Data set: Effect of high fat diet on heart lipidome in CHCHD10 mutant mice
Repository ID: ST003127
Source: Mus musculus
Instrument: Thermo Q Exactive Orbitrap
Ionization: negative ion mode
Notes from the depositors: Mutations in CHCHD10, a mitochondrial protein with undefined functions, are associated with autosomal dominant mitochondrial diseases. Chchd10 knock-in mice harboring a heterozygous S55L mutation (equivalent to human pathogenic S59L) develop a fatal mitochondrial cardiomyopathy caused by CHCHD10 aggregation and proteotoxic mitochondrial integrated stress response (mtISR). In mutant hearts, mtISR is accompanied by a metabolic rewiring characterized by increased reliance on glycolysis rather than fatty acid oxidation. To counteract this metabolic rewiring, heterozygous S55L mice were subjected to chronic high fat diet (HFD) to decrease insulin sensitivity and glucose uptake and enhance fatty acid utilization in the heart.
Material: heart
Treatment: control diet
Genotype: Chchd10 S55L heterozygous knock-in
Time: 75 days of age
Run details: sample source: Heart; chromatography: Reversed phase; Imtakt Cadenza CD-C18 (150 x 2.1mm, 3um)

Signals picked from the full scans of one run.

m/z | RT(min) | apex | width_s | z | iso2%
792.587 | 18.29 | 1.8e5 | 9 | - | -
715.573 | 18.31 | 5.1e5 | 13 | 1 | -
1534.117 | 18.31 | 4.6e5 | 11 | - | -
1335.114 | 18.31 | 3.4e5 | 6 | 1 | -
576.517 | 18.31 | 1.3e5 | 8 | - | -
201.272 | 18.31 | 8.8e4 | 7 | - | -
1385.130 | 18.33 | 2.5e5 | 8 | - | -
201.397 | 18.33 | 2.3e5 | 9 | - | -
564.504 | 18.33 | 2.0e5 | 14 | - | -
765.566 | 18.35 | 2.6e5 | 9 | - | -
207.257 | 18.35 | 1.9e5 | 7 | - | -
1584.135 | 18.36 | 3.7e5 | 3 | - | -
1533.109 | 18.36 | 2.7e5 | 16 | - | -
214.152 | 18.36 | 7.4e4 | 6 | - | -
984.549 | 18.38 | 3.5e5 | 8 | - | -
820.562 | 18.38 | 3.3e5 | 8 | - | -
746.563 | 18.38 | 2.4e5 | 11 | - | -
854.926 | 18.38 | 2.2e5 | 6 | - | -
213.776 | 18.38 | 1.4e5 | 7 | - | -
213.901 | 18.40 | 4.3e5 | 9 | - | -
856.243 | 18.40 | 2.0e5 | 5 | - | -
938.553 | 18.42 | 3.7e5 | 5 | - | -
892.603 | 18.42 | 3.2e5 | 14 | 1 | -
1131.732 | 18.42 | 2.7e5 | 10 | 1 | -
897.598 | 18.44 | 2.6e5 | 8 | - | -
1247.798 | 18.44 | 2.6e5 | 8 | - | -
473.282 | 18.44 | 1.8e5 | 13 | - | -
769.549 | 18.46 | 2.6e5 | 13 | - | -
205.410 | 18.46 | 2.2e5 | 6 | - | -
297.152 | 18.46 | 1.1e5 | 8 | - | -
754.540 | 18.48 | 5.3e5 | 13 | 1 | -
1148.719 | 18.48 | 4.0e5 | 5 | - | -
594.535 | 18.48 | 3.7e5 | 6 | - | -
885.551 | 18.48 | 3.5e5 | 8 | 1 | -
1541.078 | 18.48 | 2.8e5 | 9 | - | -
968.422 | 18.48 | 2.1e5 | 8 | - | -
570.484 | 18.48 | 8.6e4 | 8 | - | -
1558.084 | 18.50 | 5.4e5 | 7 | 1 | -
977.624 | 18.50 | 4.5e5 | 8 | - | -
827.629 | 18.50 | 3.9e5 | 13 | 1 | -
